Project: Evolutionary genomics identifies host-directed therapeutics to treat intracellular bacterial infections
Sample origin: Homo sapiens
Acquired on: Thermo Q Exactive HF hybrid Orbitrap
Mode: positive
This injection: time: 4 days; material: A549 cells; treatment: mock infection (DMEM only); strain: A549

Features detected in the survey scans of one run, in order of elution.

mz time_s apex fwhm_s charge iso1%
947.8036 674 1.3e6 6 1 49
915.7774 675 4.2e6 5 1 70
941.7931 675 3.5e6 5 1 67
994.9216 675 3.3e6 5 1 70
1020.9348 675 2.9e6 5 1 77
924.8389 675 2.5e6 18 - -
988.8706 675 2.0e6 14 1 77
565.5544 675 1.4e6 4 1 42
301.7982 675 9.6e5 3 - -
627.5352 675 8.8e5 6 - -
526.4318 675 8.2e5 13 - -
891.7771 675 2.1e6 7 1 61
956.9006 675 1.7e6 3 1 66
962.8531 676 7.3e6 13 1 77
822.7912 676 5.1e6 7 1 59
970.9180 676 2.3e6 9 1 80
917.7895 676 1.8e6 7 - -
951.8548 676 1.4e6 7 1 74
591.5711 676 1.2e6 6 1 48
943.8027 676 8.4e5 4 - -
796.7758 677 1.1e6 7 1 49
996.9339 677 1.8e6 7 1 76
968.8624 677 1.0e7 9 1 69
848.8074 677 8.1e6 8 1 55
982.9157 677 1.3e6 4 1 77
921.8628 678 1.7e6 6 - -
869.7955 678 1.1e6 5 - -
926.7656 678 1.3e6 9 - -
824.7984 678 1.0e6 7 - -
613.5562 678 8.5e5 10 - -
579.5347 679 2.4e6 6 1 47
906.3790 679 1.1e6 7 1 56
226.2112 679 3.4e6 7 - -
947.8803 679 2.5e6 7 - -
226.4620 679 2.3e6 7 - -
905.3493 679 1.7e6 3 - -
232.9660 679 1.4e6 9 - -
904.3506 679 1.3e6 7 - -
903.2701 679 1.1e6 7 1 69
242.1208 679 9.9e5 6 - -
605.5502 680 5.4e6 7 - -
994.8774 680 3.7e6 9 - -
899.7462 680 1.1e6 7 - -
960.8944 680 8.7e6 8 1 63
934.8720 680 7.8e6 7 1 49
883.7728 680 7.1e6 7 - -
226.2041 680 6.3e6 7 2 21
577.5190 680 4.8e6 14 1 44
226.4549 680 4.2e6 6 - -
232.7079 680 3.6e6 8 2 27
922.8794 680 2.6e6 6 1 69
879.7203 680 1.2e6 3 - -
631.5660 681 2.7e6 8 1 49
232.9587 681 2.3e6 7 - -
880.2954 681 8.8e5 3 - -
879.3036 681 8.3e5 5 - -
220.2025 681 8.1e5 5 - -
946.8712 681 4.9e6 7 - -
232.7153 681 1.9e6 9 - -
925.7622 681 1.5e6 10 - -
930.3210 681 9.0e5 5 - -
301.7961 681 3.6e6 2 - -
606.5533 681 2.5e6 7 - -
393.2314 681 1.1e6 9 - -
931.3641 681 1.0e6 4 1 57
1017.9523 682 1.7e6 9 - -
537.5359 682 1.3e6 4 - -
930.3431 682 9.7e5 8 - -
603.5345 682 3.1e6 9 1 46
884.7707 682 2.8e6 7 - -
1027.9461 683 6.0e6 9 - -
995.8799 683 3.6e6 7 - -
1020.8939 683 1.4e6 12 - -
910.7880 683 5.3e6 6 1 29
952.7810 683 8.4e5 4 - -
1015.8885 684 1.1e6 11 - -
809.7799 684 9.8e5 6 - -
935.8042 684 9.0e6 10 1 58
1040.9579 684 8.4e6 9 - -
1026.9425 684 7.9e6 9 - -
1042.9645 684 2.5e6 8 - -
239.2116 684 1.3e6 10 - -
1022.9494 684 1.2e6 5 1 97
977.7920 684 9.8e5 5 1 75
239.4627 684 8.8e5 8 - -
1084.9255 684 1.9e6 5 1 72
951.7774 684 1.7e6 7 - -
918.7968 684 1.0e6 14 - -
865.7623 684 9.5e5 3 1 61
961.8198 685 5.6e6 7 1 63
874.8241 685 4.3e6 12 1 68
950.8548 685 1.3e6 9 1 68
1021.8983 685 1.1e6 12 - -
239.2190 685 8.9e5 11 - -
1041.9615 685 6.2e6 8 - -
900.8391 686 5.2e6 7 1 64
1059.9143 686 3.4e6 14 - -
866.8180 686 1.5e6 6 1 58
944.8138 686 9.6e5 17 - -
1052.9581 686 2.9e6 12 - -
369.3516 686 1.9e6 6 1 34
1066.9740 687 3.5e6 13 - -
987.8354 687 2.6e6 12 1 70
926.8543 687 2.4e6 10 - -
1039.9450 687 1.0e6 12 - -
902.8539 687 1.0e6 4 - -
551.5034 688 2.9e6 6 - -
816.7497 688 1.5e6 6 - -
883.7526 688 9.1e5 7 1 68
1058.9106 688 4.4e6 13 - -
846.7987 688 3.7e6 6 1 36
871.8118 688 1.1e6 12 - -
1046.9107 688 9.9e5 7 - -
841.7620 688 1.1e7 8 1 63
892.8305 688 1.0e7 10 1 63
867.7778 688 9.7e6 10 1 61
819.7804 688 8.0e6 5 - -
922.9082 688 4.0e6 6 1 28
1067.9772 688 2.9e6 12 - -
793.7643 688 2.5e6 5 1 56
1053.9617 688 2.5e6 12 - -
927.8575 688 1.5e6 11 - -
893.8742 688 1.3e6 6 - -
589.5557 689 1.1e7 7 1 42
880.8691 689 5.1e6 6 1 67
891.8530 689 3.0e6 11 - -
552.5068 689 1.2e6 5 1 26
845.7960 690 5.5e6 6 - -
894.8841 690 5.3e6 6 1 67
820.7833 690 4.4e6 6 1 31
815.7465 690 3.1e6 6 - -
892.8687 690 2.2e6 5 - -
843.7691 690 2.0e6 7 - -
857.7359 690 9.3e5 7 - -
909.8952 690 9.1e5 7 - -
949.9279 690 8.8e5 7 - -
972.9332 691 3.7e6 11 - -
1078.9744 691 2.1e6 10 - -
869.7844 691 1.9e6 10 - -
878.8550 691 1.2e6 6 1 58
1013.8508 691 1.7e6 11 - -
962.8566 691 1.1e6 4 - -
958.9176 691 3.0e6 8 1 72
1092.9894 691 2.1e6 11 1 78
923.8030 691 1.0e6 10 - -
565.5514 692 3.4e6 8 1 49
1079.9773 692 1.5e6 9 - -
949.8198 692 1.1e6 7 - -
535.5087 692 1.1e6 7 1 49
1034.9092 692 1.1e7 13 1 70
301.7963 692 1.6e6 3 - -
424.3633 692 1.0e6 41 1 29
970.8785 693 9.5e6 9 1 74
591.5711 693 3.3e6 8 1 41
1104.9900 693 8.3e5 9 1 76
950.8210 693 9.9e5 5 - -
1016.9017 693 8.7e5 15 - -
774.7125 694 1.7e6 6 1 64
1014.8519 694 1.2e6 9 - -
960.9284 694 9.0e5 7 - -
1119.0051 695 1.0e6 9 1 80
952.8704 695 9.2e5 11 1 78
973.9383 695 2.8e6 11 1 28
984.9339 695 1.7e6 3 1 77
964.8701 696 6.4e6 17 1 84
893.7930 696 4.1e6 9 1 63
943.8090 696 1.2e6 9 - -
919.8082 696 3.7e6 5 1 71
998.9508 696 3.2e6 6 1 64
990.8856 696 2.4e6 10 1 92
969.8236 696 1.1e6 4 1 52
1017.9048 696 7.9e5 12 - -
824.8073 697 1.3e6 9 - -
945.8213 697 9.8e5 6 - -
615.5714 697 8.3e5 6 1 62
800.7280 697 1.1e6 5 - -
997.8961 698 2.7e6 11 - -
1024.9669 698 1.0e6 8 - -
850.8232 699 5.2e6 9 1 60
825.8103 699 8.5e5 9 1 30
937.8199 699 9.2e6 8 - -
876.8394 699 5.5e6 8 1 59
996.8925 699 3.9e6 12 - -
1086.9423 699 2.3e6 9 1 83
1022.9075 699 2.0e6 9 1 70
992.9493 701 1.8e6 7 1 26
959.7924 701 7.9e5 6 - -
990.9403 701 8.2e6 7 - -
976.9267 701 6.6e6 7 1 74
988.9236 701 4.9e6 9 1 51
911.8041 701 3.3e6 8 1 51
902.8561 701 2.6e6 12 1 77
239.7230 701 2.0e6 6 2 30
233.2189 701 1.8e6 6 2 21
975.9119 701 1.6e6 8 - -
979.8091 701 1.4e6 8 - -
233.4698 701 1.2e6 6 - -
827.7465 701 8.4e5 5 - -
963.8355 702 1.1e7 9 1 65
880.8330 702 7.0e6 5 1 63
239.7152 702 2.1e6 8 2 24
233.2115 702 1.8e6 7 2 25
239.9660 702 1.5e6 8 - -
953.7945 702 1.3e6 7 1 65
233.4623 702 1.2e6 7 - -
246.2190 702 1.1e6 9 - -
659.5976 702 1.0e6 7 - -
964.9253 702 9.7e5 4 1 45
565.5676 702 1.1e6 10 - -
826.7442 702 8.8e5 8 - -
1069.9930 703 6.6e6 9 1 38
991.9442 703 6.0e6 6 - -
938.8186 703 4.9e6 7 1 33
301.7931 703 2.5e6 6 - -
239.9738 703 1.4e6 6 - -
605.5506 703 1.0e6 7 - -
1054.9742 703 7.7e6 9 - -
990.8507 703 3.5e6 7 - -
980.8126 703 8.7e5 9 1 54
246.2271 703 8.4e5 7 2 35
1005.8231 704 8.2e5 8 1 75
1068.9895 704 8.3e6 10 - -
1055.9775 704 5.9e6 9 - -
989.8512 704 5.9e6 9 - -
966.8853 704 4.8e6 21 1 79
991.8538 704 1.5e6 5 - -
1071.9994 704 8.6e5 7 - -
246.4700 704 7.9e5 8 - -
1096.0092 705 2.1e6 12 - -
1015.8667 707 2.2e6 10 1 68
537.5361 707 1.3e6 14 - -
1080.9891 707 2.5e6 12 1 76
928.8715 707 2.1e6 9 1 64
1060.9270 708 8.3e6 7 1 84
954.8852 708 1.0e6 9 - -
1095.0050 708 2.7e6 13 - -
1121.0190 708 1.7e6 9 - -
843.7774 709 2.5e6 5 - -
960.9328 710 6.4e6 4 1 71
617.5868 710 1.6e6 6 1 43
920.9008 710 1.2e6 3 1 72
1016.9007 710 8.0e5 3 1 71
974.9488 710 6.9e6 6 1 73
922.9160 710 5.2e6 4 1 60
908.9011 710 4.8e6 4 1 61
847.8112 710 3.4e6 4 1 55
537.5246 710 2.0e6 3 1 47
986.9493 710 1.9e6 4 1 85
821.7952 710 1.4e6 4 1 73
990.8853 710 1.4e6 4 1 85
1107.0045 710 1.4e6 10 1 72
894.8852 710 1.2e6 3 1 43
1122.0240 710 1.2e6 9 - -
565.5547 711 9.8e6 4 1 38
591.5712 711 9.1e6 5 1 46
869.7936 711 7.1e6 6 1 64
563.5400 711 3.0e6 6 1 46
844.7808 711 1.5e6 5 1 36
977.8513 711 1.5e6 7 1 71
1041.8815 711 1.1e6 9 1 67
906.8840 711 8.2e5 5 1 57
1062.9409 711 8.5e6 15 - -
920.8609 711 5.4e6 6 1 65
895.8091 711 5.0e6 6 1 64
873.8281 711 1.6e6 6 1 81
577.5192 711 1.2e6 7 1 49
951.8366 711 1.1e6 7 - -
1000.9648 711 2.4e6 7 1 87
369.3517 711 2.3e6 5 1 27
921.8237 711 2.1e6 6 1 60
1063.9446 712 6.0e6 15 - -
776.7280 712 1.3e6 4 1 76
619.6026 712 9.9e5 6 - -
1114.9727 713 1.1e6 8 - -
997.8554 713 8.8e5 4 1 60
992.9038 714 1.1e7 4 1 76
1018.9167 714 5.5e6 4 1 80
1089.9602 714 4.0e6 7 - -
1026.9860 714 1.3e6 5 1 63
802.7442 714 1.1e6 3 1 64
438.3792 714 1.0e6 80 - -
852.8382 715 1.4e6 4 - -
1088.9569 715 5.0e6 7 - -
1024.9258 715 4.7e6 8 1 78
878.8547 715 2.8e6 6 1 65
1115.9766 715 1.1e6 7 - -
991.8666 716 9.1e6 6 - -
965.8516 716 7.0e6 6 - -
968.9006 716 6.6e6 8 1 61
1017.8829 716 2.6e6 8 - -
1050.9386 716 2.0e6 8 1 78
687.6287 716 1.4e6 4 1 56
1007.8406 716 1.1e6 5 1 91
246.7229 716 3.5e6 4 2 25
904.8724 716 3.4e6 5 1 60
240.2191 716 2.5e6 5 2 22
246.9737 716 2.4e6 4 - -
240.4698 716 1.7e6 5 - -
313.1434 716 1.2e6 75 - -
981.8246 716 8.1e5 4 1 78
1097.0207 716 8.5e6 6 1 74
246.7311 716 3.0e6 4 2 25
240.2271 716 2.3e6 5 2 26
930.8872 716 2.3e6 5 - -
246.9818 716 2.2e6 4 - -
240.4778 716 1.6e6 5 - -
1048.9268 716 1.1e6 4 1 91
253.2266 716 1.1e6 6 - -
961.4255 716 8.4e5 3 - -
661.6137 716 8.4e5 5 - -
987.4637 716 8.0e5 3 3 189
1083.0050 717 7.4e6 7 1 87
301.7920 717 3.6e6 3 - -
488.4059 717 9.1e5 4 - -
1076.9552 717 8.5e5 9 1 92
992.8649 717 4.7e6 5 1 31
966.8503 717 4.3e6 5 1 32
329.0052 717 1.4e6 83 - -
253.2350 717 9.2e5 5 - -
253.4776 717 8.2e5 5 - -
764.5747 718 8.9e6 81 1 56
1018.9719 718 7.8e6 5 1 69
1004.9579 718 6.8e6 4 1 69
908.8646 718 4.9e6 4 1 78
939.8365 718 1.9e6 4 1 59
991.9343 718 1.5e6 5 - -
752.5655 718 1.4e6 60 - -
689.6437 718 9.4e5 4 - -
978.9413 718 8.7e5 3 - -
750.5591 718 8.4e6 84 - -
1018.8838 718 1.9e6 3 - -
931.8911 718 1.5e6 6 - -
537.5364 719 1.8e6 31 1 39
1006.9160 719 1.7e6 4 1 82
956.9019 719 1.2e6 7 1 70
1123.0365 720 2.6e6 6 1 81
1109.0207 720 2.4e6 6 1 76
638.6563 720 1.8e6 61 - -
766.5815 720 1.6e6 54 1 27
980.9037 720 8.2e5 4 1 83
1044.9305 720 1.6e6 3 1 70
1043.9001 720 1.1e6 4 - -
1150.0549 720 1.0e6 5 - -
778.5900 720 9.8e5 32 - -
982.9168 720 8.7e5 9 1 53
666.6876 721 1.6e6 60 - -
1015.9868 721 1.4e6 2 - -
1135.0354 721 1.2e6 4 1 75
1026.9417 721 1.0e7 6 1 72
1090.9693 721 6.9e6 6 1 78
1018.9145 721 5.9e6 4 1 83
988.9645 721 5.0e6 2 1 68
962.9485 721 4.6e6 3 1 83
976.9646 721 4.6e6 3 1 83
619.6028 721 2.8e6 4 1 44
1028.9966 721 2.2e6 4 1 87
923.8398 721 2.1e6 4 1 73
563.5398 721 2.0e6 4 1 37
897.8246 721 2.0e6 4 1 70
979.8672 721 1.4e6 4 1 46
1005.8829 721 1.4e6 4 1 57
951.9510 721 1.3e6 3 1 29
1149.0515 721 1.3e6 5 - -
950.9481 721 1.2e6 3 - -
866.8539 722 9.6e6 3 1 65
1002.9803 722 4.9e6 3 1 83
1116.9857 722 2.8e6 4 1 84
593.5859 722 2.0e6 3 1 36
936.9321 722 1.6e6 3 1 69
922.8766 722 1.4e6 3 1 48
901.8583 722 1.3e6 3 1 66
875.8425 722 1.3e6 4 1 75
591.5718 722 1.1e6 4 1 44
949.8564 722 8.6e5 3 1 51
970.9164 722 7.5e6 7 1 73
992.9022 722 1.8e6 3 - -
1046.9459 723 6.4e6 4 1 88
778.7437 723 5.4e6 2 1 48
1539.4536 723 1.9e6 3 1 125
1025.8853 723 1.2e6 3 1 62
647.6339 723 9.9e5 3 1 48
1513.4377 723 3.6e6 2 1 119
1105.0291 723 2.5e6 3 1 72
1487.4218 723 2.2e6 3 1 130
1078.9661 723 1.3e6 5 1 80
521.5128 723 1.2e6 82 - -
752.7287 723 1.2e6 3 1 66
1019.8983 724 5.6e6 4 - -
1052.9567 724 4.1e6 5 1 77
301.7920 724 3.0e6 5 - -
565.5677 724 1.9e6 25 - -
874.7855 724 1.2e6 8 - -
993.8830 724 5.8e6 4 - -
253.7307 724 3.1e6 3 2 26
247.2352 724 2.2e6 4 2 22
253.7393 724 2.0e6 4 2 28
247.4861 724 1.5e6 4 - -
253.9900 724 1.4e6 3 - -
1015.8209 724 1.3e6 2 - -
715.6598 724 9.8e5 3 - -
